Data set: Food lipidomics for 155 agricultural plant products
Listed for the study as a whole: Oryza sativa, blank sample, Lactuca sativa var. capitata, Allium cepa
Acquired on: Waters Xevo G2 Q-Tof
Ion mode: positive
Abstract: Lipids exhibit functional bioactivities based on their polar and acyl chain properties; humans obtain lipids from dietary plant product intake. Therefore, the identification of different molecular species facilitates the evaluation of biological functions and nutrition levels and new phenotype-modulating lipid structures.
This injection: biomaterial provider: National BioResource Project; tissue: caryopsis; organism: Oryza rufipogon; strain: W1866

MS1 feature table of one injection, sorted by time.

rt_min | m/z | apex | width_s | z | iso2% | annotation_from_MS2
5.66 | 653.5797 | 6.4e3 | 9 | - | - |
5.68 | 638.5709 | 2.9e5 | 7 | 1 | 11 | DG 36:2, C39H72O5 [M+NH4]+
5.68 | 652.5552 | 7.8e3 | 7 | - | - |
5.68 | 679.5989 | 6.7e3 | 10 | - | - |
5.68 | 621.5442 | 5.2e3 | 8 | 1 | 12 |
5.68 | 339.2902 | 4.8e3 | 7 | - | - |
5.71 | 643.5261 | 2.2e4 | 10 | 1 | - | C39H72NaO5+
5.71 | 659.5004 | 9.6e3 | 11 | 1 | 20 |
5.71 | 680.6052 | 5.0e3 | 10 | - | - |
5.71 | 754.6530 | 2.0e3 | 9 | - | - |
5.73 | 666.5955 | 3.3e3 | 13 | 1 | - |
5.75 | 678.5661 | 4.4e3 | 4 | - | - |
5.76 | 603.5338 | 1.2e4 | 6 | 1 | 8 |
5.78 | 764.6391 | 4.2e3 | 6 | 1 | - |
5.81 | 664.5847 | 5.1e3 | 6 | 1 | - |
5.82 | 593.5966 | 1.4e4 | 6 | 1 | - |
5.83 | 670.6353 | 3.0e3 | 3 | 1 | - |
5.85 | 640.6249 | 4.8e3 | 6 | - | - |
5.86 | 790.6623 | 3.6e3 | 4 | 1 | - |
5.88 | 682.6332 | 1.2e4 | 5 | 1 | - |
5.89 | 704.6134 | 3.6e3 | 5 | 1 | 17 |
5.92 | 149.9314 | 1.9e3 | 26 | - | - |
5.94 | 873.7260 | 2.6e3 | 1 | - | - |
5.94 | 804.6694 | 5.9e3 | 5 | - | - |
5.95 | 809.6258 | 2.7e3 | 5 | - | - |
5.95 | 894.6948 | 2.6e3 | 5 | 1 | - |
5.95 | 894.7083 | 2.6e3 | 4 | 1 | - |
5.96 | 805.6720 | 2.9e3 | 5 | - | - |
5.96 | 872.7191 | 6.1e3 | 4 | 1 | 16 |
6.01 | 614.5711 | 5.6e3 | 10 | - | - |
6.02 | 392.2867 | 2.9e3 | 39 | 1 | - |
6.02 | 847.6408 | 2.5e3 | 7 | 1 | - |
6.02 | 740.6338 | 2.0e3 | 3 | - | - |
6.02 | 842.6862 | 6.0e3 | 4 | 1 | 17 |
6.04 | 654.5686 | 3.5e3 | 6 | 1 | - |
6.04 | 615.5772 | 2.7e3 | 9 | - | - |
6.05 | 854.6962 | 2.0e3 | 6 | - | - |
6.07 | 684.6488 | 2.1e4 | 5 | 1 | 8 |
6.09 | 640.5862 | 2.9e4 | 6 | 1 | 9 | DG 36:1, C39H74O5 [M+NH4]+
6.09 | 517.2963 | 1.4e4 | 6 | 1 | 91 |
6.09 | 706.6341 | 3.5e3 | 6 | 1 | - |
6.11 | 680.5820 | 5.1e3 | 5 | - | - |
6.11 | 645.5472 | 3.4e3 | 8 | - | - |
6.11 | 767.6542 | 2.9e3 | 6 | - | - |
6.11 | 228.1965 | 2.4e3 | 42 | - | - |
6.13 | 766.6531 | 5.9e3 | 7 | 1 | - |
6.16 | 227.1258 | 2.2e3 | 7 | - | - |
6.17 | 856.7013 | 1.4e4 | 5 | 1 | 17 | *OCC1OC(OC2CCC3(C)C(=CCC4C3CCC3(C)C(C(C)CCC(CC)C(C)C)CCC43)C2)C(O)C(O)C1O with * = one 18:2 acyl chain, C53H90O7 [M+NH4]+
6.18 | 792.6701 | 5.6e3 | 8 | 1 | - |
6.18 | 861.6568 | 4.6e3 | 4 | 1 | - |
6.22 | 227.1290 | 1.9e3 | 19 | - | - |
6.25 | 818.6826 | 2.6e4 | 5 | 1 | 20 | C50H92NO7+
6.25 | 170.1294 | 2.7e3 | 184 | - | - |
6.25 | 839.6074 | 2.6e3 | 4 | 1 | - |
6.26 | 823.6397 | 7.4e3 | 6 | 1 | - |
6.26 | 667.6229 | 1.9e3 | 6 | - | - |
6.26 | 835.6373 | 2.9e3 | 5 | 1 | - |
6.26 | 671.5499 | 2.0e3 | 5 | - | - |
6.27 | 830.6811 | 1.0e4 | 6 | 1 | - |
6.27 | 666.5993 | 9.9e3 | 6 | 1 | - |
6.29 | 392.2816 | 2.1e3 | 4 | - | - |
6.33 | 668.6517 | 4.8e4 | 6 | 1 | 12 |
6.33 | 690.6339 | 6.6e3 | 5 | 1 | 18 |
6.34 | 871.5662 | 9.2e3 | 6 | 1 | 24 |
6.35 | 698.6612 | 5.3e3 | 6 | 1 | 15 |
6.39 | 710.6591 | 3.9e3 | 6 | 1 | - |
6.39 | 910.7429 | 1.9e3 | 9 | 1 | - |
6.41 | 832.6980 | 5.5e4 | 6 | 1 | 17 | Sitoindoside I, C51H90O7 [M+NH4]+
6.41 | 837.6539 | 1.1e4 | 6 | 1 | 12 |
6.41 | 853.6276 | 3.0e3 | 6 | 1 | - |
6.45 | 978.7764 | 3.4e3 | 7 | 1 | - |
6.47 | 170.1323 | 1.9e3 | 7 | - | - |
6.48 | 227.1286 | 2.1e3 | 21 | - | - |
6.51 | 858.7152 | 6.8e3 | 5 | 1 | 41 |
6.51 | 228.1934 | 2.1e3 | 3 | 1 | - |
6.51 | 863.6721 | 3.5e3 | 5 | 1 | - |
6.52 | 279.1592 | 2.7e3 | 55 | - | - |
6.56 | 928.7552 | 2.8e3 | 6 | - | - |
6.57 | 642.6017 | 2.1e3 | 1 | - | - |
6.58 | 712.6788 | 5.9e3 | 5 | 1 | 18 |
6.58 | 886.7471 | 1.9e3 | 5 | - | - |
6.59 | 682.6678 | 6.4e3 | 5 | 1 | - |
6.60 | 427.3775 | 2.0e3 | 3 | - | - |
6.61 | 668.6176 | 4.6e3 | 5 | - | - |
6.61 | 713.6798 | 3.8e3 | 5 | - | - |
6.62 | 1024.7848 | 2.2e3 | 2 | - | - |
6.63 | 669.6235 | 2.4e3 | 5 | 1 | - |
6.64 | 915.7739 | 2.2e3 | 5 | - | - |
6.65 | 912.7629 | 1.1e4 | 6 | 1 | 39 |
6.65 | 1024.8013 | 3.7e3 | 5 | 1 | 32 |
6.66 | 694.6715 | 2.5e3 | 6 | - | - |
6.67 | 833.2374 | 1.9e3 | 4 | - | - |
6.68 | 654.6173 | 8.6e3 | 5 | - | - |
6.70 | 655.6189 | 3.5e3 | 5 | - | - |
6.70 | 392.2865 | 3.5e3 | 101 | - | - |
6.71 | 846.7135 | 2.2e3 | 4 | - | - |
6.72 | 628.6022 | 6.6e3 | 5 | - | - |
6.73 | 629.6037 | 3.0e3 | 5 | 1 | - |
6.73 | 149.9315 | 2.4e3 | 113 | - | - |
6.75 | 419.3146 | 4.6e3 | 102 | - | - |
